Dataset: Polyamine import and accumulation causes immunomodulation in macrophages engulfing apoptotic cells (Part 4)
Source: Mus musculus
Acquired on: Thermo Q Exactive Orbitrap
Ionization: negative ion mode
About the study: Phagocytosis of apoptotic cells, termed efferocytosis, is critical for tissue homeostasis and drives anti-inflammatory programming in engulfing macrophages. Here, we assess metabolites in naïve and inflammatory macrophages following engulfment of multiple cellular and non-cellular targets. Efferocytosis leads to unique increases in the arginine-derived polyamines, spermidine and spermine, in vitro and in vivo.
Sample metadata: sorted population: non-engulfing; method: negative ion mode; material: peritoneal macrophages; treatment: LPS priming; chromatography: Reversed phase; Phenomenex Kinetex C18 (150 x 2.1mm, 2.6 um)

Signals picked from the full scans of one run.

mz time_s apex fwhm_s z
92.010 27 5.7e3 5 -
168.972 27 5.7e3 3 -
176.045 27 5.1e3 6 -
116.923 27 3.0e4 26 -
112.022 27 8.0e3 22 -
141.984 27 6.0e3 4 -
129.004 27 5.3e3 3 -
154.995 27 5.3e3 3 -
212.910 28 8.5e3 24 -
240.945 28 8.3e3 25 -
136.990 28 5.0e3 4 -
96.031 28 4.7e3 4 -
126.995 28 4.5e3 8 -
154.935 28 4.3e3 4 -
83.026 28 1.4e4 7 -
103.017 28 1.2e4 7 -
174.985 28 5.5e3 7 -
216.853 30 3.7e4 2 -
161.912 30 2.6e4 1 -
373.979 30 6.8e4 2 -
118.941 30 3.6e4 3 -
360.970 30 2.4e4 2 -
342.997 31 1.9e5 1 -
370.980 31 1.9e5 2 -
716.995 31 5.6e4 2 -
700.004 31 4.8e4 1 -
464.972 31 4.7e4 2 -
446.928 31 3.8e4 1 -
160.934 31 3.4e4 1 -
299.008 31 3.4e4 1 -
702.003 31 3.3e4 2 -
428.955 31 2.9e4 2 -
380.998 31 1.9e4 2 -
695.013 31 2.2e5 2 1
512.021 31 1.7e5 2 2
513.019 31 1.6e5 2 2
699.022 31 8.3e4 2 -
524.010 31 4.5e4 1 -
674.038 31 3.5e4 2 -
86.751 31 2.0e4 1 -
258.015 31 1.8e5 5 -
504.033 31 1.6e5 2 2
302.005 31 1.6e5 5 -
338.016 31 1.3e5 2 -
514.024 31 1.0e5 2 -
354.993 31 1.0e5 5 1
340.021 31 9.9e4 3 -
668.054 31 8.2e4 1 1
341.999 31 8.2e4 4 -
515.021 31 4.3e4 1 -
441.983 31 3.5e4 1 -
412.982 31 2.4e4 2 -
684.033 31 2.2e4 1 -
217.002 32 2.4e5 2 -
552.024 32 2.2e5 3 2
202.986 32 1.7e5 2 -
178.972 32 1.6e5 2 -
164.956 32 1.4e5 1 -
553.022 32 1.3e5 4 -
331.026 32 1.2e5 5 -
290.005 32 8.2e4 4 -
561.010 32 7.9e4 1 -
304.000 32 7.4e4 4 -
563.013 32 7.0e4 3 -
260.011 32 6.6e4 5 -
562.009 32 6.4e4 3 -
387.005 32 6.0e4 4 -
361.020 32 4.2e4 4 -
328.992 32 4.2e4 5 -
717.042 32 4.2e4 2 -
553.523 32 3.8e4 3 -
794.988 32 3.6e4 3 -
792.989 32 3.4e4 1 -
292.000 32 3.2e4 2 -
177.991 32 2.7e4 2 -
173.496 32 2.0e5 7 -
775.017 32 2.0e5 3 -
681.050 32 7.5e4 4 -
872.994 32 4.9e4 3 -
339.992 32 4.3e4 3 -
449.992 32 4.0e4 3 -
661.069 32 3.3e4 2 -
668.555 32 2.4e4 1 -
165.514 32 1.1e5 5 -
779.025 32 7.1e4 4 -
163.003 32 4.6e4 2 -
305.069 32 3.7e4 3 -
171.000 33 9.9e4 5 -
299.019 33 8.3e4 6 -
318.511 33 7.7e4 4 -
877.001 33 5.3e4 2 -
244.001 33 4.7e4 5 -
228.990 33 3.4e4 3 -
603.016 33 3.0e4 2 -
855.021 33 2.0e5 4 1
168.005 33 1.6e5 5 -
263.009 33 1.6e5 3 -
98.965 33 1.4e5 1 -
494.550 33 1.2e5 3 -
427.508 33 9.2e4 5 -
